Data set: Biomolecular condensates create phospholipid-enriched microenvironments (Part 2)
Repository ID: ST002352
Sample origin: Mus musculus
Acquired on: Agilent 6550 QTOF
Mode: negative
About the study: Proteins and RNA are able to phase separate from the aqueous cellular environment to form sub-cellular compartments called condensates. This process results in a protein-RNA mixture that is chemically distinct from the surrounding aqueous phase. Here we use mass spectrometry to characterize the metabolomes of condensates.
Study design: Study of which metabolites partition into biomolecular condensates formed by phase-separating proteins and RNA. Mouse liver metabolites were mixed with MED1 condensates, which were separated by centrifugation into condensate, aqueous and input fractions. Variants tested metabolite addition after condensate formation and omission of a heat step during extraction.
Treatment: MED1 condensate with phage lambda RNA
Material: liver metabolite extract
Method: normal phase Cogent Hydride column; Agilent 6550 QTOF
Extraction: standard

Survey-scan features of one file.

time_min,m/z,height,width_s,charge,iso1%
1.28,714.300,5.3e4,5,-,-
1.30,919.331,2.3e6,7,1,56
1.30,946.348,2.5e5,7,1,61
1.30,818.488,2.0e5,6,1,52
1.32,774.967,1.0e5,5,-,-
1.32,801.986,8.0e4,5,-,-
1.33,671.267,1.4e5,7,1,35
1.33,564.344,9.9e4,6,1,35
1.35,479.224,5.6e4,5,-,-
1.37,300.039,1.3e5,20,1,12
1.38,613.460,9.8e4,4,-,-
1.40,561.489,5.2e5,4,1,39
1.40,563.504,2.7e5,4,1,37
1.40,557.457,1.6e5,4,1,40
1.40,559.473,1.4e5,4,-,-
1.40,519.252,1.2e5,5,1,33
1.40,555.441,7.3e4,4,-,-
1.40,597.464,6.2e4,3,1,44
1.40,207.139,5.8e4,5,-,-
1.42,34.968,9.9e5,5,-,-
1.42,319.242,8.6e5,4,1,20
1.42,283.265,7.1e5,4,1,20
1.42,363.210,4.4e5,4,1,24
1.42,36.965,4.0e5,6,-,-
1.42,317.225,2.5e5,4,1,19
1.42,281.249,1.6e5,3,-,-
1.42,339.207,1.4e5,4,-,-
1.42,327.234,1.4e5,4,-,-
1.42,337.194,8.7e4,4,-,-
1.43,410.222,1.7e6,5,1,23
1.43,255.234,7.8e5,4,1,16
1.43,291.210,4.4e5,4,1,19
1.43,437.245,2.6e5,7,1,28
1.43,393.277,1.8e5,6,1,25
1.43,315.210,1.3e5,4,-,-
1.43,227.202,1.3e5,3,-,-
1.43,413.244,1.2e5,5,-,-
1.43,165.979,6.9e4,6,-,-
1.43,279.233,6.7e4,4,-,-
1.45,389.247,2.3e5,5,1,29
1.45,391.258,1.7e5,6,1,22
1.45,333.220,9.7e4,5,-,-
1.45,365.245,6.1e4,5,-,-
1.45,299.259,5.9e4,5,-,-
1.47,271.228,5.6e4,4,-,-
1.47,242.177,5.5e4,5,-,-
1.48,293.177,4.8e5,4,1,18
1.48,121.030,3.5e5,5,1,8
1.48,329.153,1.5e5,4,-,-
1.48,545.186,6.5e4,6,1,29
1.48,236.106,6.3e4,4,-,-
1.48,253.051,5.3e4,6,-,-
1.50,421.155,1.9e5,6,1,22
1.50,605.405,1.6e5,4,1,38
1.50,483.311,1.5e5,4,1,33
1.50,505.274,5.3e4,9,1,32
1.51,514.284,4.8e5,5,1,31
1.51,503.265,1.5e5,4,1,33
1.51,479.265,8.4e4,5,-,-
1.51,485.325,6.2e4,6,1,34
1.51,623.412,6.0e4,7,-,-
1.53,455.265,1.3e5,5,-,-
1.53,477.249,7.9e4,5,-,-
1.53,457.280,5.8e4,4,-,-
1.55,429.249,6.7e4,4,-,-
1.56,471.331,8.9e4,4,-,-
1.56,322.970,7.9e4,5,-,-
1.58,621.400,3.1e5,4,1,37
1.58,183.067,8.5e4,7,-,-
1.60,345.207,7.9e4,4,-,-
1.60,607.384,6.3e4,4,-,-
1.60,108.902,5.7e4,22,-,-
1.61,208.935,5.1e5,15,-,-
1.61,209.935,5.9e4,16,-,-
1.63,186.967,1.5e6,4,1,6
1.63,210.932,2.1e5,15,-,-
1.63,453.132,1.5e5,6,1,25
1.65,288.014,1.2e5,5,-,-
1.65,158.939,6.5e4,9,-,-
1.65,579.389,5.7e4,4,-,-
1.65,577.374,5.5e4,6,1,41
1.66,241.012,2.6e5,5,1,10
1.66,629.333,1.6e5,4,1,39
1.66,338.964,7.4e4,4,-,-
1.66,330.919,5.3e4,5,-,-
1.68,254.015,6.9e4,4,-,-
1.70,498.290,8.3e5,5,-,-
1.70,631.348,2.2e5,4,-,-
1.71,124.991,4.3e5,5,-,-
1.71,163.018,3.1e5,4,-,-
1.71,80.965,3.1e5,4,-,-
1.71,166.018,1.8e5,5,-,-
1.71,136.007,1.5e5,4,-,-
1.71,110.976,1.5e5,6,-,-
1.71,152.002,1.5e5,5,-,-
1.71,261.028,7.7e4,4,-,-
1.73,514.285,1.4e7,4,1,31
1.73,512.269,8.8e5,4,1,29
1.73,747.518,7.9e5,4,1,41
1.73,773.534,7.3e5,4,1,47
1.73,497.167,5.2e5,5,1,27
1.73,745.503,3.6e5,4,1,43
1.73,248.081,3.4e5,5,2,32
1.73,719.487,3.1e5,4,1,41
1.73,885.549,3.0e5,5,1,53
1.73,555.272,2.4e5,4,1,30
1.73,619.289,2.0e5,4,1,31
1.73,530.279,1.5e5,4,-,-
1.73,483.151,1.1e5,5,1,27
1.73,1029.575,9.3e4,3,-,-
1.73,509.289,9.3e4,5,-,-
1.73,531.277,8.4e4,4,-,-
1.73,857.517,7.7e4,4,1,52
1.73,241.072,7.6e4,5,-,-
1.73,507.273,7.3e4,4,-,-
1.73,733.502,6.9e4,4,-,-
1.73,196.028,6.4e4,4,-,-
1.73,883.533,6.0e4,4,1,47
1.73,759.518,5.7e4,4,-,-
1.73,599.320,5.7e4,4,-,-
1.75,188.982,4.0e5,5,-,-
1.75,220.988,2.1e5,4,-,-
1.75,170.991,1.7e5,4,-,-
1.75,238.979,1.4e5,4,-,-
1.75,270.985,9.0e4,5,-,-
1.75,302.994,7.1e4,4,-,-
1.75,202.997,6.0e4,5,-,-
1.76,262.069,5.7e5,66,1,10
1.76,153.869,2.1e5,8,-,-
1.76,806.374,1.8e5,10,1,42
1.76,208.986,1.6e5,24,-,-
1.76,138.985,1.6e5,5,-,-
1.76,155.866,1.4e5,8,-,-
1.76,210.984,5.9e4,22,-,-
1.78,226.997,6.2e6,21,1,6
1.78,173.009,3.4e5,22,1,8
1.78,142.998,3.2e5,23,1,7
1.78,255.233,2.7e5,10,1,17
1.78,403.066,2.6e5,8,1,14
1.78,283.264,1.6e5,10,1,19
1.78,417.074,1.5e5,55,-,-
1.78,99.009,1.4e5,23,-,-
1.78,111.009,1.3e5,24,-,-
1.78,374.050,5.3e4,7,-,-
1.80,455.109,5.3e4,9,-,-
1.81,59.013,7.4e5,11,1,3
1.81,1039.607,7.0e4,24,1,50
1.81,1065.623,5.5e4,25,1,59
1.81,302.998,5.3e4,28,-,-
1.88,165.020,5.5e4,99,-,-
1.90,129.019,2.0e5,29,1,7
1.90,57.034,6.5e4,30,-,-
1.91,191.020,2.7e5,29,1,8
1.93,130.956,1.8e5,27,-,-
1.93,302.037,7.5e4,12,1,18
1.96,147.030,1.3e5,22,-,-
1.96,132.954,7.2e4,24,-,-
1.98,208.935,3.4e5,13,-,-
1.98,1033.988,2.5e5,75,-,-
1.98,210.932,1.4e5,12,-,-
2.04,181.051,8.3e4,22,1,15
2.21,68.996,8.4e4,251,-,-
2.24,279.040,9.3e5,13,1,11
2.26,112.986,3.7e5,247,-,-
2.29,243.063,4.9e5,12,1,11
2.29,381.007,1.6e5,12,1,25
2.29,487.131,7.7e4,9,1,23
2.29,293.177,6.8e4,61,-,-
2.29,303.028,5.4e4,13,-,-
2.31,118.992,5.5e4,151,-,-
2.34,144.993,1.2e5,54,-,-
2.36,157.037,3.8e5,15,1,6
2.36,41.997,5.5e4,16,-,-
2.38,103.040,2.5e5,22,1,6
2.41,298.060,8.9e4,16,-,-
2.42,145.014,1.7e5,13,-,-
2.42,136.008,1.1e5,21,-,-
2.42,217.981,5.3e4,20,-,-
2.54,315.042,9.7e5,153,-,-
2.54,155.002,9.8e4,61,-,-
2.54,340.001,8.6e4,193,-,-
2.56,151.027,5.1e5,15,1,8
2.59,316.044,1.1e5,188,-,-
2.59,154.965,8.1e4,20,-,-
2.62,117.929,7.6e4,200,-,-
2.64,310.903,4.7e5,16,-,-
2.64,311.902,1.0e5,15,-,-
2.64,246.941,6.7e4,15,-,-
2.66,232.926,2.5e6,15,-,-
2.66,145.039,1.1e6,15,1,2
2.66,292.892,8.4e5,14,-,-
2.66,305.100,5.7e5,148,-,-
2.66,292.946,3.8e5,15,1,16
2.66,233.925,3.5e5,16,-,-
2.66,172.958,3.2e5,17,-,-
2.66,234.923,2.6e5,16,-,-
2.66,293.892,1.6e5,16,-,-
2.66,294.890,1.3e5,16,-,-
2.66,312.901,8.0e4,16,-,-
2.66,370.869,7.4e4,13,1,27
2.66,154.948,6.7e4,17,-,-
2.67,123.044,1.8e5,19,-,-
2.67,145.540,1.2e5,18,-,-
2.67,210.975,5.6e4,9,-,-
2.72,190.966,6.9e4,17,-,-
2.75,252.999,6.4e4,89,-,-
2.75,174.017,5.4e4,13,-,-
2.79,139.985,1.6e5,17,-,-
2.79,115.004,1.5e5,17,-,-
2.81,175.026,1.1e7,17,1,6
2.81,351.051,1.8e5,63,1,16
2.81,87.009,1.5e5,20,-,-
2.84,274.951,2.6e5,19,1,17
2.85,256.940,7.8e4,19,1,21
2.85,359.043,5.7e4,16,-,-
2.87,189.058,5.7e4,17,-,-
2.95,273.042,1.9e5,15,1,12
2.95,272.047,5.5e4,17,-,-
3.00,89.025,1.0e7,28,1,3
3.04,43.018,2.3e5,28,-,-
3.04,187.042,1.2e5,16,-,-
3.05,270.978,1.3e5,18,-,-
3.05,288.987,1.2e5,19,1,24
3.09,211.002,7.3e4,17,-,-
3.12,194.906,3.0e5,59,-,-
3.12,184.996,7.7e4,28,-,-
3.15,195.906,5.3e4,58,-,-
3.19,369.061,8.0e4,54,-,-
3.20,621.130,8.2e4,124,-,-
3.20,317.052,7.4e4,16,-,-
3.27,264.041,2.4e5,15,1,10
3.30,144.996,1.1e5,111,-,-
3.38,165.041,1.6e5,16,-,-
3.43,402.082,1.4e5,15,1,15
3.43,233.925,1.0e5,36,-,-
3.45,109.992,1.8e5,15,-,-
3.45,234.923,8.1e4,35,-,-
3.52,283.069,1.5e5,22,-,-
3.60,459.112,1.4e5,27,-,-
3.62,167.022,5.8e5,38,-,-
3.62,135.031,1.3e5,45,-,-
3.62,335.049,8.4e4,22,-,-
3.67,303.034,7.7e4,12,-,-
3.70,619.289,3.5e5,24,1,31
3.73,535.154,1.2e5,17,1,27
3.75,599.320,1.1e5,22,1,30
3.78,241.012,8.1e4,19,-,-
3.86,267.074,1.2e6,26,1,13
3.86,144.067,8.4e4,22,-,-
3.88,447.137,5.4e4,18,-,-
3.90,103.040,9.2e4,22,-,-
3.98,269.088,1.5e5,22,-,-
3.98,283.104,6.5e4,18,-,-
4.01,61.988,2.0e5,35,-,-
4.01,358.957,6.5e4,28,-,-
4.03,298.991,1.9e5,53,1,18
4.03,290.100,1.1e5,180,-,-
4.03,161.046,9.9e4,38,-,-
4.03,306.102,7.7e4,144,-,-
4.05,215.034,1.7e6,31,1,7
4.05,179.057,6.5e5,42,1,8
4.05,278.982,4.2e5,38,1,17
4.05,359.120,1.6e5,39,-,-
4.05,119.035,9.5e4,48,-,-
4.05,242.052,8.0e4,27,-,-
4.05,367.106,7.9e4,25,-,-
4.05,152.996,7.3e4,21,-,-
4.05,143.035,6.8e4,42,-,-
4.06,329.040,3.0e5,47,1,13
4.06,313.065,1.3e5,53,-,-
4.09,113.025,1.8e5,39,-,-
4.09,101.024,5.8e4,42,-,-
4.11,235.070,1.6e5,42,-,-
4.39,195.052,1.9e6,28,1,6
4.69,135.030,1.4e5,29,-,-
4.71,116.929,5.7e5,204,-,-
4.74,392.011,2.0e5,185,1,32
4.79,391.009,8.8e5,184,-,-
4.79,158.940,7.2e4,228,-,-
4.79,389.014,5.2e4,191,-,-
4.84,94.994,1.0e5,69,-,-
4.86,194.906,1.8e5,66,-,-
4.86,234.923,6.2e4,56,-,-
4.89,232.925,4.4e5,56,-,-
4.91,292.892,1.3e5,34,-,-
4.91,309.040,6.6e4,29,-,-
4.92,233.925,7.6e4,54,-,-
4.92,310.902,6.2e4,44,-,-
5.00,292.946,7.6e4,52,-,-
5.15,125.001,1.8e5,18,-,-
5.22,286.061,7.0e6,15,1,8
5.22,578.152,1.1e6,16,1,20
5.22,166.019,7.0e5,16,-,-
5.24,573.128,1.7e5,13,1,21
5.35,145.540,1.7e5,68,-,-
5.37,145.039,1.7e6,65,1,2
5.39,123.044,2.8e5,68,-,-
5.43,100.934,7.6e4,135,-,-
5.45,115.921,1.8e5,142,-,-
5.45,289.279,5.6e4,18,-,-
5.52,130.945,1.1e5,139,-,-
5.73,289.280,5.7e4,5,-,-
5.80,605.156,5.4e4,74,-,-
6.10,621.130,1.1e5,74,-,-
6.11,170.991,5.8e4,71,-,-
6.38,289.281,6.4e4,22,-,-
6.53,152.987,2.4e5,9,-,-
6.54,138.985,1.0e5,34,-,-
6.64,249.022,1.1e5,10,-,-
6.66,124.008,1.4e6,11,1,3
6.66,416.099,7.6e5,18,1,16
6.66,791.142,1.1e5,14,1,26
6.66,916.156,8.9e4,13,1,29
6.66,666.127,5.9e4,16,-,-
6.66,1041.171,5.5e4,11,-,-
6.86,152.987,1.1e5,18,-,-
6.99,289.282,7.2e4,7,-,-
7.07,537.134,3.6e5,10,1,20
7.07,245.044,1.8e5,10,-,-
7.09,305.045,1.2e5,34,-,-
7.11,207.015,6.5e4,16,-,-
7.12,135.030,2.7e5,19,-,-
7.22,405.028,7.2e4,56,-,-
7.27,112.938,1.4e5,53,-,-
7.34,289.285,6.8e4,15,-,-
7.45,286.061,1.0e5,26,-,-
7.45,578.151,9.0e4,26,-,-
7.55,335.049,7.9e5,8,1,11
7.55,315.042,3.1e5,12,1,12
7.57,161.021,5.9e5,9,1,6
7.57,117.031,8.6e4,9,-,-
7.57,73.041,6.5e4,8,-,-
7.80,291.086,2.4e7,364,1,20
7.80,247.094,1.5e5,306,-,-
7.82,273.073,1.2e5,320,-,-
7.93,605.156,7.8e4,109,-,-
7.95,621.130,1.4e5,110,1,24
8.10,606.075,4.9e5,21,1,21
8.21,565.048,4.0e5,27,1,19
8.21,164.072,1.6e5,8,-,-
8.23,302.534,6.7e4,23,-,-
8.26,333.057,2.1e5,6,-,-
8.26,625.149,6.1e4,7,-,-
8.31,180.067,1.4e5,8,-,-
8.38,145.039,2.5e5,49,-,-
8.38,351.051,2.2e5,42,-,-
8.41,572.080,4.5e5,14,1,19
8.41,560.140,7.1e4,6,-,-
8.46,160.026,1.3e6,8,-,-
8.46,161.026,9.3e4,10,-,-
8.46,116.035,7.7e4,8,-,-
8.49,174.041,3.9e5,10,1,8
8.49,369.061,1.6e5,43,1,19
8.51,335.048,2.6e5,31,1,12
8.53,348.088,6.5e5,6,1,17
8.53,331.556,5.6e4,17,-,-
8.54,664.118,2.4e5,16,1,26
8.54,171.067,1.8e5,10,-,-
8.61,133.015,4.5e6,8,1,4
8.61,130.088,4.3e5,7,1,7
8.61,115.004,2.0e5,8,-,-
8.61,236.989,1.2e5,10,-,-
8.66,225.008,5.8e4,6,-,-
8.68,329.039,9.0e4,47,-,-
8.69,147.030,6.3e5,6,-,-
8.69,88.988,2.1e5,19,-,-
8.69,129.019,8.3e4,6,-,-
8.69,288.951,6.5e4,13,-,-
8.79,117.020,1.8e6,10,1,5
8.79,272.089,4.7e5,11,-,-
8.79,73.029,9.3e4,10,-,-
8.79,273.084,7.2e4,7,-,-
8.83,172.026,5.5e4,12,-,-
8.84,190.037,1.4e6,10,1,8
8.84,176.057,3.0e5,10,1,8
8.88,868.606,6.7e4,10,1,48
8.88,549.834,5.9e4,12,2,56
8.89,864.576,2.6e5,9,1,52
8.89,547.820,1.8e5,10,2,64
8.91,231.063,9.0e4,8,-,-
8.93,100.934,8.2e4,128,-,-
8.94,115.921,2.1e5,131,-,-
8.94,468.130,1.8e5,7,1,20
8.96,840.576,2.4e5,9,1,52
8.96,535.820,1.6e5,9,2,58
8.96,130.945,1.3e5,119,-,-
8.96,838.560,6.7e4,10,1,49
8.96,132.924,6.3e4,127,-,-
8.99,307.115,1.0e5,6,-,-
9.01,536.826,7.2e4,12,2,59
9.03,842.590,1.1e5,11,1,50
9.03,537.835,6.2e4,9,2,55
9.04,844.606,9.6e4,8,1,47
9.09,340.045,1.3e5,17,1,17
9.09,322.035,1.2e5,17,-,-
9.11,262.069,1.2e7,14,1,9
9.11,218.079,5.6e5,15,1,9
9.11,361.994,2.5e5,12,1,23
9.11,523.820,1.4e5,11,2,63
9.11,187.073,9.9e4,15,-,-
